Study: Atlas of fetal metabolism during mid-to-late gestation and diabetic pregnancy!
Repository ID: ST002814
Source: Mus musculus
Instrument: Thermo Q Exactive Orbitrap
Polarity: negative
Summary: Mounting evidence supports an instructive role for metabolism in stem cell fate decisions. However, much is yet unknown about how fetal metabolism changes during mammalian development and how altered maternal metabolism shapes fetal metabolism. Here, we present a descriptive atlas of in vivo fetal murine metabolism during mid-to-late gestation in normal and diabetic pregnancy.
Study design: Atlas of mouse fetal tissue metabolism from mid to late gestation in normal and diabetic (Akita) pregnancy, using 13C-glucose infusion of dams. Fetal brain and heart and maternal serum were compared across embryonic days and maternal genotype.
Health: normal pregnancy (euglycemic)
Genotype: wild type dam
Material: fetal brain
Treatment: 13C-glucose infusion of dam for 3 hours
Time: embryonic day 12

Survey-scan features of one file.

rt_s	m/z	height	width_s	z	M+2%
990	74.992	6.8e4	427	-	-
990	152.982	2.7e4	187	-	-
990	212.949	2.1e4	174	-	-
990	238.947	1.6e4	274	-	-
990	75.993	1.0e4	308	-	-
990	407.900	1.0e4	206	-	-
990	315.884	9.9e3	145	-	-
994	106.039	1.6e4	24	-	-
994	234.925	1.4e4	206	-	-
994	255.917	1.4e4	177	-	-
994	174.973	9.6e3	220	-	-
994	166.060	9.2e3	44	-	-
997	140.964	1.3e5	298	-	-
997	314.885	4.8e4	198	-	-
997	182.899	3.0e4	31	-	-
1001	328.923	1.0e5	220	-	-
1001	354.877	3.5e4	209	-	-
1001	251.946	1.8e4	184	-	-
1001	256.889	1.1e4	254	-	-
1001	272.915	1.0e4	128	-	-
1001	129.999	9.2e3	307	-	-
1004	312.909	1.2e4	132	-	-
1004	138.981	1.0e4	212	-	-
1008	292.915	1.2e4	128	-	-
1011	250.946	1.8e5	205	-	-
1011	154.958	4.3e4	205	-	-
1011	329.923	1.7e4	181	-	-
1011	198.948	1.2e4	223	-	-
1014	254.918	1.2e5	212	-	-
1014	252.942	2.1e4	180	-	-
1014	182.997	1.9e4	34	-	-
1018	332.895	2.4e4	188	-	-
1018	296.881	1.6e4	141	-	-
1018	173.968	1.2e4	167	-	-
1018	328.886	9.7e3	113	-	-
1021	232.948	1.5e4	166	-	-
1021	447.994	1.1e4	185	-	-
1021	354.040	8.8e3	135	-	-
1025	154.971	3.0e4	148	-	-
1025	234.931	1.6e4	243	-	-
